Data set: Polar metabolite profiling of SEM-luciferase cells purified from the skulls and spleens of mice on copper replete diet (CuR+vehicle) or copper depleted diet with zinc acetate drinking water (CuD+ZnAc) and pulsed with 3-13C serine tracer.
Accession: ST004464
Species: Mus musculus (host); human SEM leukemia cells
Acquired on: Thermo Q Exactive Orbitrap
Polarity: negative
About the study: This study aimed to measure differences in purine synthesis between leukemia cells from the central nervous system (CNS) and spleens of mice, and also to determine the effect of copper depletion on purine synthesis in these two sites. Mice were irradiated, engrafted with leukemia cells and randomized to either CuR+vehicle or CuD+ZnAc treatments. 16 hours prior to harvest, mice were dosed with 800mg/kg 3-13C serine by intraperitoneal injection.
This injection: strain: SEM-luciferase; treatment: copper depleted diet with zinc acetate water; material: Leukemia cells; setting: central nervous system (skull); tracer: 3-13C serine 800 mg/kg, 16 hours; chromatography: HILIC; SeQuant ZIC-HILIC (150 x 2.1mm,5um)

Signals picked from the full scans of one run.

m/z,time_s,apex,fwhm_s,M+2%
381.989,979,3.9e5,21,-
197.978,979,1.9e5,29,-
106.041,979,1.5e5,9,-
194.940,979,7.1e4,35,-
210.932,980,9.0e4,80,-
216.052,980,7.2e4,85,-
114.936,980,6.6e4,64,-
175.033,981,1.1e5,22,-
94.984,981,7.4e4,19,-
170.046,981,6.6e4,8,-
111.009,984,1.3e6,7,-
112.988,984,4.3e5,14,-
175.017,984,9.7e4,6,-
285.208,984,7.0e4,32,-
305.024,985,6.8e4,31,-
210.041,985,6.7e4,44,-
164.989,985,6.4e4,67,-
208.935,988,1.9e5,93,-
125.900,988,1.5e5,22,-
217.072,990,7.2e4,109,-
154.003,991,8.3e4,14,-
191.057,992,6.8e4,68,-
134.961,992,6.5e4,72,-
197.978,993,1.6e5,28,-
111.009,994,1.4e6,7,-
112.988,994,4.2e5,17,-
105.936,994,7.0e4,74,-
322.981,996,6.5e4,21,-
136.940,996,6.4e4,14,-
125.900,998,1.7e5,25,-
299.881,998,7.3e4,48,-
124.004,998,6.8e4,31,-
111.009,999,1.4e6,8,-
235.954,999,2.8e5,93,-
175.033,999,1.0e5,20,-
167.989,999,6.4e4,19,-
123.999,1000,1.7e6,22,-
197.996,1000,1.5e5,19,-
313.932,1001,2.6e5,51,-
425.972,1001,1.8e5,19,-
136.863,1001,8.3e4,40,-
106.996,1003,3.1e6,8,-
154.003,1003,9.6e4,21,-
118.999,1003,7.5e4,32,-
96.970,1004,1.2e6,20,-
106.041,1004,1.9e5,12,-
153.991,1004,9.9e4,20,-
328.926,1005,2.2e5,103,-
197.978,1005,1.5e5,35,-
175.017,1005,8.8e4,7,-
111.009,1006,1.4e6,9,-
94.984,1007,7.3e4,14,-
401.961,1009,1.4e5,20,-
109.030,1009,7.3e4,32,-
158.976,1009,6.4e4,11,-
118.023,1010,7.9e4,77,-
106.996,1013,2.9e6,11,-
112.988,1013,4.5e5,7,-
228.994,1013,1.4e5,48,-
165.997,1013,6.7e4,40,-
111.009,1014,1.5e6,9,-
101.025,1014,1.1e6,57,-
106.996,1018,2.9e6,12,-
80.965,1018,1.4e6,36,-
112.988,1018,5.0e5,11,-
94.984,1018,7.7e4,7,-
125.900,1019,2.0e5,40,-
124.004,1020,6.6e4,18,-
106.041,1023,2.2e5,7,-
197.978,1023,1.8e5,35,-
205.072,1023,6.8e4,22,-
197.979,1024,1.6e5,28,-
138.020,1026,9.8e5,38,-
94.984,1026,8.4e4,17,-
106.996,1030,2.8e6,5,-
111.009,1030,1.5e6,22,-
268.977,1030,1.2e5,26,-
228.161,1030,6.6e4,17,-
94.982,1037,1.1e5,4,-
473.284,1037,8.1e4,30,-
138.020,1038,9.0e5,7,-
112.988,1039,4.1e5,7,-
95.025,1040,7.0e4,28,-
94.984,1042,7.0e4,7,-
111.009,1044,1.4e6,9,-
101.025,1045,1.0e6,7,-
